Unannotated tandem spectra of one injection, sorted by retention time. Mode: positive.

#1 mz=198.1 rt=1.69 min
Large [above 30% of base peak]: 169.1, 180.0 | Medium [5-30%]: 69.9, 71.9, 141.1, 152.0, 166.0, 170.1, 179.0, 181.1

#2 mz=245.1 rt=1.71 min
Large [above 30% of base peak]: 120.0, 217.1, 227.0 | Medium [5-30%]: 171.0, 181.1, 185.0, 188.6, 199.1, 213.1, 228.1

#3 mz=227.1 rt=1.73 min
Large [above 30% of base peak]: 183.0, 210.9 | Medium [5-30%]: 69.7, 98.0, 116.0, 117.8, 181.0, 197.1, 201.0, 212.1

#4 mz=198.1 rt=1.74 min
Large [above 30% of base peak]: 169.0, 180.0 | Medium [5-30%]: 72.1, 124.1, 141.0, 152.0, 166.0, 170.0, 179.2, 180.9

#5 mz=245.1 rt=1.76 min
Large [above 30% of base peak]: 119.9, 217.1, 227.1 | Medium [5-30%]: 171.1, 181.1, 185.0, 199.1, 213.1, 226.1, 228.2

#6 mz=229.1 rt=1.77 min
Large [above 30% of base peak]: 183.0, 211.0 | Medium [5-30%]: 70.0, 98.0, 118.0, 181.0, 197.0, 200.4, 201.2, 212.0

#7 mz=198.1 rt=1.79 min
Large [above 30% of base peak]: 169.0, 180.0 | Medium [5-30%]: 69.8, 71.9, 124.0, 141.1, 152.0, 166.0, 170.0, 181.1

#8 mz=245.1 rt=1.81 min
Large [above 30% of base peak]: 120.0, 217.1, 227.0 | Medium [5-30%]: 171.0, 181.1, 184.9, 197.0, 199.0, 213.1, 228.1

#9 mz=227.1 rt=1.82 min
Large [above 30% of base peak]: 183.0, 211.0 | Medium [5-30%]: 69.9, 117.9, 154.9, 181.1, 197.0, 200.1, 201.0, 212.0

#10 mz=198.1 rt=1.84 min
Large [above 30% of base peak]: 169.0, 180.0 | Medium [5-30%]: 69.9, 71.9, 123.9, 140.9, 152.0, 170.1, 179.1, 181.0

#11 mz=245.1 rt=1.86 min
Large [above 30% of base peak]: 119.9, 217.1, 227.1 | Medium [5-30%]: 171.1, 181.1, 198.7, 200.0, 213.0, 226.2, 228.1

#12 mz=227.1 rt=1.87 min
Large [above 30% of base peak]: 181.0, 183.0, 211.0 | Medium [5-30%]: 69.9, 97.9, 153.9, 196.9, 200.0, 201.1, 212.0

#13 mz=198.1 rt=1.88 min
Large [above 30% of base peak]: 169.0, 180.0 | Medium [5-30%]: 69.9, 71.9, 140.9, 152.0, 165.9, 170.1, 179.1, 181.0

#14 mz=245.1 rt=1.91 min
Large [above 30% of base peak]: 120.1, 217.1, 227.1 | Medium [5-30%]: 171.1, 181.0, 199.0, 213.2, 216.4, 226.3, 228.0

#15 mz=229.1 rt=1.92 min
Large [above 30% of base peak]: 181.1, 183.0, 210.9 | Medium [5-30%]: 69.8, 97.9, 117.9, 168.8, 197.0, 201.1, 212.1

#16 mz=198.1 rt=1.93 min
Large [above 30% of base peak]: 169.1, 180.1 | Medium [5-30%]: 70.0, 71.8, 141.0, 152.0, 165.9, 170.2, 179.0, 181.0

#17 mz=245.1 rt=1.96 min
Large [above 30% of base peak]: 120.0, 217.1, 227.0 | Medium [5-30%]: 170.8, 181.0, 199.0, 200.1, 213.0, 216.3, 228.1

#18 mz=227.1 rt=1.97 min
Large [above 30% of base peak]: 183.0, 211.0 | Medium [5-30%]: 69.9, 98.0, 136.8, 181.1, 184.1, 197.0, 201.0, 212.1

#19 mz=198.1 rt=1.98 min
Large [above 30% of base peak]: 169.0, 180.0 | Medium [5-30%]: 69.8, 71.9, 124.0, 141.0, 152.0, 165.9, 170.1, 179.0

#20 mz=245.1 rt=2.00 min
Large [above 30% of base peak]: 119.9, 217.0, 227.2 | Medium [5-30%]: 170.9, 181.0, 184.9, 199.0, 213.0, 226.5, 228.1

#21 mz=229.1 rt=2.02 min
Large [above 30% of base peak]: 183.0, 211.0 | Medium [5-30%]: 70.0, 116.0, 117.9, 181.1, 197.0, 200.2, 201.2, 212.1

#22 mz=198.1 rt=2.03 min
Large [above 30% of base peak]: 169.0, 180.0 | Medium [5-30%]: 70.0, 71.9, 141.0, 152.0, 166.0, 170.0, 179.2, 181.0

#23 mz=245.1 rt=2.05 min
Large [above 30% of base peak]: 119.9, 217.1, 227.0 | Medium [5-30%]: 171.1, 181.0, 199.1, 201.0, 213.0, 226.0, 228.2

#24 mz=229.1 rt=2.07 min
Large [above 30% of base peak]: 180.9, 183.0, 201.0, 211.0, 212.0 | Medium [5-30%]: 69.9, 185.0, 187.0, 196.9, 200.2

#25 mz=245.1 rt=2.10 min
Large [above 30% of base peak]: 120.0, 217.1, 227.0 | Medium [5-30%]: 170.9, 181.1, 184.9, 199.0, 213.0, 216.5, 226.2

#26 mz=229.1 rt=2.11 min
Large [above 30% of base peak]: 183.1, 210.9 | Medium [5-30%]: 69.9, 155.0, 181.1, 196.9, 199.2, 200.2, 201.1, 212.1

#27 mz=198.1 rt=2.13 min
Large [above 30% of base peak]: 169.0, 180.0 | Medium [5-30%]: 69.9, 71.9, 124.0, 141.0, 152.0, 166.0, 170.1, 181.1

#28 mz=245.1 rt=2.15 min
Large [above 30% of base peak]: 120.0, 217.1, 227.1 | Medium [5-30%]: 171.1, 181.0, 185.0, 199.1, 213.1, 225.9, 228.2

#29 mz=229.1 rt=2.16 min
Large [above 30% of base peak]: 183.0, 211.0 | Medium [5-30%]: 69.9, 116.0, 169.1, 181.0, 197.0, 200.0, 201.1, 212.1

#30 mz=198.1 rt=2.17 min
Large [above 30% of base peak]: 169.0, 180.0 | Medium [5-30%]: 70.0, 71.9, 124.0, 140.9, 152.0, 165.9, 170.1, 181.1

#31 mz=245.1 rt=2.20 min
Large [above 30% of base peak]: 120.0, 217.0, 227.0 | Medium [5-30%]: 171.0, 181.0, 185.0, 197.1, 199.1, 213.0, 228.1

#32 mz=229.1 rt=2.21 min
Large [above 30% of base peak]: 181.0, 183.0, 211.0, 212.0 | Medium [5-30%]: 69.9, 115.9, 169.0, 197.1, 200.1, 201.1

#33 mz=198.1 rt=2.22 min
Large [above 30% of base peak]: 169.0, 180.0 | Medium [5-30%]: 69.9, 71.9, 141.0, 151.9, 166.0, 170.0, 179.2, 181.1

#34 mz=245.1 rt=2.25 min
Large [above 30% of base peak]: 119.9, 217.1, 227.0 | Medium [5-30%]: 171.1, 181.0, 199.1, 200.1, 212.8, 225.9, 228.0

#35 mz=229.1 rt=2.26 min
Large [above 30% of base peak]: 181.1, 183.1, 211.1, 212.1 | Medium [5-30%]: 69.9, 116.0, 117.9, 196.9, 200.2, 201.1

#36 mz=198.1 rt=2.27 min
Large [above 30% of base peak]: 169.0, 180.0 | Medium [5-30%]: 69.8, 72.0, 124.0, 141.1, 152.0, 165.9, 170.1, 181.1

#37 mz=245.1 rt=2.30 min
Large [above 30% of base peak]: 120.0, 217.1, 227.1 | Medium [5-30%]: 171.0, 181.1, 184.9, 199.0, 213.0, 216.2, 228.1

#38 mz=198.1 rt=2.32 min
Large [above 30% of base peak]: 169.1, 180.1 | Medium [5-30%]: 69.9, 71.9, 140.9, 151.9, 166.0, 170.1, 179.1, 181.0

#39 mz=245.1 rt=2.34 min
Large [above 30% of base peak]: 120.0, 217.1, 227.1 | Medium [5-30%]: 171.0, 181.1, 185.0, 199.1, 212.9, 226.4, 228.0

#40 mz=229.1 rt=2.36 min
Large [above 30% of base peak]: 183.0, 211.0, 212.0 | Medium [5-30%]: 69.9, 155.0, 180.9, 197.0, 198.9, 200.0, 201.1

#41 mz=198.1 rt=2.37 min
Large [above 30% of base peak]: 169.0, 180.0 | Medium [5-30%]: 69.9, 71.9, 140.9, 151.9, 166.0, 170.0, 179.2, 181.0

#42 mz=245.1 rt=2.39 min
Large [above 30% of base peak]: 120.0, 217.1, 227.0 | Medium [5-30%]: 170.9, 181.0, 199.0, 213.0, 216.1, 226.1, 228.1

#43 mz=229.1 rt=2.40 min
Large [above 30% of base peak]: 181.1, 183.0, 210.9, 212.1 | Medium [5-30%]: 69.9, 154.0, 185.0, 197.0, 200.3, 201.1

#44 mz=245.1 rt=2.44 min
Large [above 30% of base peak]: 119.9, 217.2, 227.1 | Medium [5-30%]: 171.0, 181.0, 199.0, 213.0, 216.5, 226.4, 228.2

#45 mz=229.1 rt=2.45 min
Large [above 30% of base peak]: 183.0, 211.0 | Medium [5-30%]: 70.0, 154.0, 155.1, 181.1, 196.9, 200.2, 201.1, 212.0

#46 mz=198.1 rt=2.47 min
Large [above 30% of base peak]: 169.0, 180.0 | Medium [5-30%]: 71.9, 124.0, 141.0, 152.0, 166.0, 170.0, 179.2, 181.0

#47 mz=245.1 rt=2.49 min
Large [above 30% of base peak]: 120.0, 217.1, 227.0 | Medium [5-30%]: 171.1, 181.1, 184.8, 198.8, 213.0, 226.0, 228.0

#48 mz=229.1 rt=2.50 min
Large [above 30% of base peak]: 183.1, 211.0 | Medium [5-30%]: 69.9, 98.0, 154.9, 180.9, 197.0, 200.0, 201.1, 212.1

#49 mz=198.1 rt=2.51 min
Large [above 30% of base peak]: 169.0, 180.0 | Medium [5-30%]: 69.8, 71.9, 141.0, 152.0, 165.9, 170.1, 179.1, 180.9

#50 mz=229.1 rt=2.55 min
Large [above 30% of base peak]: 183.0, 210.9, 212.1 | Medium [5-30%]: 69.9, 115.9, 155.0, 181.1, 197.0, 200.3, 201.1

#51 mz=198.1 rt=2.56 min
Large [above 30% of base peak]: 169.0, 180.1 | Medium [5-30%]: 69.9, 71.8, 141.0, 152.0, 165.9, 170.1, 179.0, 181.0

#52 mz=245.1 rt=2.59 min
Large [above 30% of base peak]: 120.0, 217.0, 227.1 | Medium [5-30%]: 171.0, 181.0, 199.1, 200.1, 212.9, 226.0, 228.2

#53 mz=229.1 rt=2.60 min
Large [above 30% of base peak]: 182.9, 211.1, 212.0 | Medium [5-30%]: 70.0, 155.1, 181.1, 197.0, 200.4, 201.0, 210.5

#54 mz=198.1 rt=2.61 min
Large [above 30% of base peak]: 169.0, 180.0 | Medium [5-30%]: 69.9, 71.9, 124.0, 141.0, 151.9, 166.0, 170.1, 181.0

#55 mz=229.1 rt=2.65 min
Large [above 30% of base peak]: 183.0, 211.0 | Medium [5-30%]: 69.9, 117.9, 155.0, 181.0, 197.0, 201.2, 212.0 | Small [below 5%]: 209.9

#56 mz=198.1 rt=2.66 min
Large [above 30% of base peak]: 169.0, 180.0 | Medium [5-30%]: 69.9, 71.8, 124.0, 141.0, 152.0, 165.9, 170.1, 180.9

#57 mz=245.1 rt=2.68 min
Large [above 30% of base peak]: 119.9, 217.0, 227.0 | Medium [5-30%]: 171.1, 181.1, 199.1, 200.0, 213.1, 226.0, 228.0

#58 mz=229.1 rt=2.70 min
Large [above 30% of base peak]: 183.0, 201.0, 210.9 | Medium [5-30%]: 69.9, 117.9, 155.0, 181.0, 196.9, 200.0, 212.2

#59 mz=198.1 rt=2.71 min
Large [above 30% of base peak]: 169.0, 180.0 | Medium [5-30%]: 69.9, 71.9, 140.9, 152.0, 166.0, 170.1, 179.0, 181.1

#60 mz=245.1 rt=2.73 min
Large [above 30% of base peak]: 119.9, 217.1, 227.0 | Medium [5-30%]: 171.1, 181.2, 200.1, 212.1, 213.1, 226.2, 227.9

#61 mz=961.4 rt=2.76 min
Large [above 30% of base peak]: 711.3, 943.2 | Medium [5-30%]: 592.1, 610.3, 683.3, 693.3, 721.3, 798.3, 830.3, 925.2

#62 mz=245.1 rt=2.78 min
Large [above 30% of base peak]: 120.0, 216.6, 217.2, 227.0 | Medium [5-30%]: 171.0, 181.0, 199.0, 200.0, 213.1, 226.0

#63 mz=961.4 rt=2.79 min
Large [above 30% of base peak]: 693.2, 711.2, 925.2, 943.3 | Medium [5-30%]: 592.2, 649.2, 721.1, 794.2, 798.4, 812.1

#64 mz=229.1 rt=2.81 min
Large [above 30% of base peak]: 181.1, 183.0, 211.0 | Medium [5-30%]: 69.9, 155.0, 187.1, 197.0, 200.3, 201.1, 212.0

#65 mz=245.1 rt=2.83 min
Large [above 30% of base peak]: 119.9, 217.1, 227.0 | Medium [5-30%]: 171.0, 181.1, 185.0, 199.1, 200.0, 213.0, 228.1

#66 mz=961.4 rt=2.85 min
Large [above 30% of base peak]: 693.2, 711.2, 925.2, 943.2 | Medium [5-30%]: 592.2, 721.3, 762.1, 794.1, 798.2, 933.3

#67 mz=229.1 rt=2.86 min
Large [above 30% of base peak]: 181.0, 183.0, 210.9, 212.0 | Medium [5-30%]: 69.9, 154.2, 155.0, 169.0, 196.9, 201.1

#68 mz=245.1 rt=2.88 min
Large [above 30% of base peak]: 119.9, 217.1, 227.0 | Medium [5-30%]: 171.0, 181.0, 199.1, 212.4, 213.1, 226.1, 228.1

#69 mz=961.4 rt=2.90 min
Large [above 30% of base peak]: 693.3, 711.1, 925.3, 943.2 | Medium [5-30%]: 592.3, 610.1, 721.3, 762.1, 794.2, 798.4

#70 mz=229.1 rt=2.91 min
Large [above 30% of base peak]: 183.1, 201.0, 211.0 | Medium [5-30%]: 69.9, 98.0, 155.0, 181.1, 196.9, 200.2, 212.0

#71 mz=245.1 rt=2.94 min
Large [above 30% of base peak]: 120.0, 217.2, 227.1 | Medium [5-30%]: 171.0, 181.1, 199.0, 213.0, 216.4, 226.2, 228.1

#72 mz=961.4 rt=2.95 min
Large [above 30% of base peak]: 711.1, 925.2, 943.2 | Medium [5-30%]: 592.3, 693.2, 755.1, 794.3, 798.3, 848.3, 933.4

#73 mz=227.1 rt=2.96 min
Large [above 30% of base peak]: 183.0, 210.9, 212.0 | Medium [5-30%]: 117.9, 154.9, 168.9, 181.1, 197.1, 199.0, 201.0

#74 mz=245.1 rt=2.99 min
Large [above 30% of base peak]: 119.9, 217.2, 227.0 | Medium [5-30%]: 171.1, 181.0, 199.0, 200.0, 212.9, 214.8, 225.9

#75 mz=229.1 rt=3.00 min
Large [above 30% of base peak]: 183.0, 211.0, 212.1 | Medium [5-30%]: 69.9, 155.0, 169.0, 181.1, 197.0, 199.1, 201.1

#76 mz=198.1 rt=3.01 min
Large [above 30% of base peak]: 169.1, 180.0 | Medium [5-30%]: 70.0, 71.9, 123.9, 141.0, 152.0, 170.0, 179.0, 181.0

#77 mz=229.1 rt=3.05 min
Large [above 30% of base peak]: 183.0, 211.0, 212.0 | Medium [5-30%]: 70.0, 97.8, 154.9, 181.1, 197.0, 200.3, 201.1

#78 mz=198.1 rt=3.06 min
Large [above 30% of base peak]: 169.0, 180.0 | Medium [5-30%]: 69.9, 71.8, 141.1, 151.8, 166.0, 170.0, 179.2, 181.0

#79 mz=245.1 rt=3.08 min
Large [above 30% of base peak]: 120.0, 170.9, 213.1, 217.0, 227.0 | Medium [5-30%]: 181.0, 185.1, 199.1, 226.1, 228.1

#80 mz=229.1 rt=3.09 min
Large [above 30% of base peak]: 183.0, 210.9, 212.0 | Medium [5-30%]: 69.9, 117.9, 155.0, 181.0, 197.0, 200.3, 201.1

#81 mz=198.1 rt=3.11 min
Large [above 30% of base peak]: 169.0, 180.0 | Medium [5-30%]: 69.9, 72.0, 141.0, 152.0, 166.0, 170.1, 179.0, 181.1

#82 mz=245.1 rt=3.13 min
Large [above 30% of base peak]: 119.9, 217.2, 227.1 | Medium [5-30%]: 171.0, 181.1, 185.1, 199.0, 213.0, 226.1, 228.2

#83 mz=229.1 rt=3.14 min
Large [above 30% of base peak]: 183.0, 201.1, 211.0, 212.2 | Medium [5-30%]: 69.9, 117.9, 154.8, 181.0, 197.0, 210.1

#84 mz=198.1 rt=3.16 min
Large [above 30% of base peak]: 169.0, 180.0 | Medium [5-30%]: 69.8, 71.9, 141.1, 151.9, 166.0, 170.1, 179.0, 181.0

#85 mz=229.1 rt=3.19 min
Large [above 30% of base peak]: 183.0, 211.0 | Medium [5-30%]: 69.9, 155.0, 169.0, 181.0, 187.1, 197.1, 201.1, 212.0

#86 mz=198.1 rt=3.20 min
Large [above 30% of base peak]: 169.0, 180.0 | Medium [5-30%]: 69.8, 71.9, 141.0, 152.0, 166.0, 170.1, 179.0, 181.0

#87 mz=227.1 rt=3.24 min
Large [above 30% of base peak]: 181.1, 183.0, 210.9 | Medium [5-30%]: 69.9, 117.9, 154.9, 196.9, 200.2, 201.1, 212.1

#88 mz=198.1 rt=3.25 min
Large [above 30% of base peak]: 169.0, 180.0 | Medium [5-30%]: 69.8, 71.9, 123.9, 141.0, 152.0, 166.0, 170.1, 181.0

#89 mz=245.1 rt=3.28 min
Large [above 30% of base peak]: 120.0, 213.1, 217.1, 227.0 | Medium [5-30%]: 171.0, 181.2, 199.0, 216.2, 226.1, 228.1

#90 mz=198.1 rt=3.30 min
Large [above 30% of base peak]: 169.0, 180.0 | Medium [5-30%]: 69.9, 71.9, 141.1, 152.0, 166.0, 170.1, 179.1, 181.0

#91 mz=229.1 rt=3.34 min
Large [above 30% of base peak]: 181.1, 183.0, 210.9 | Medium [5-30%]: 69.9, 154.9, 168.9, 185.0, 197.1, 201.1, 212.1

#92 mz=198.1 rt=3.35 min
Large [above 30% of base peak]: 169.0, 180.0 | Medium [5-30%]: 72.0, 123.9, 141.1, 152.0, 166.0, 170.0, 179.2, 181.0

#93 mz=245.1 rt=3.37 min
Large [above 30% of base peak]: 120.0, 217.0, 227.0 | Medium [5-30%]: 171.0, 181.1, 198.9, 201.1, 213.0, 226.1, 228.0

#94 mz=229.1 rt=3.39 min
Large [above 30% of base peak]: 183.0, 197.0, 211.0 | Medium [5-30%]: 69.9, 117.8, 155.0, 181.1, 201.1, 210.2, 212.0

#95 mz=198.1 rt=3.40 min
Large [above 30% of base peak]: 169.0, 180.0 | Medium [5-30%]: 69.9, 71.8, 141.1, 151.9, 166.0, 170.0, 179.2, 181.0

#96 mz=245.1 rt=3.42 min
Large [above 30% of base peak]: 119.9, 213.1, 217.2, 227.1 | Medium [5-30%]: 171.1, 181.0, 198.9, 216.6, 225.9, 228.1

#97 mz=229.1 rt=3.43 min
Large [above 30% of base peak]: 183.0, 211.0, 212.1 | Medium [5-30%]: 70.0, 97.9, 155.0, 169.1, 181.1, 197.0, 201.1

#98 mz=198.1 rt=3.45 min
Large [above 30% of base peak]: 169.0, 170.1, 180.0 | Medium [5-30%]: 71.9, 124.0, 141.0, 152.0, 165.9, 179.0, 181.2

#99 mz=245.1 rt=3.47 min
Large [above 30% of base peak]: 119.9, 213.0, 217.2, 227.1 | Medium [5-30%]: 170.9, 181.1, 184.9, 198.9, 216.3, 226.1

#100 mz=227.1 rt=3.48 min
Large [above 30% of base peak]: 183.0, 201.1, 211.0 | Medium [5-30%]: 70.0, 155.0, 181.0, 197.0, 200.1, 210.3, 212.0

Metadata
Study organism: Staphylococcus aureus
Acquired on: LTQ Orbitrap XL
Study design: Method development to monitor quorum sensing inhibition versus growth inhibition in MRSA by UPLC-MS. Tracks agr-regulated metabolites (AIP-I, formylated delta-toxin) and a non-agr metabolite (aureusimine B) over time and under inhibitor treatment.
Preparation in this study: Staphylococcus aureus culture extracts analysed by UPLC-MS on an LTQ Orbitrap XL.
Dataset: Targeted and Untargeted Analysis of Secondary Metabolites to Monitor Growth and Quorum Sensing Inhibition for Methicillin-resistant Staphylococcus aureus (MRSA)
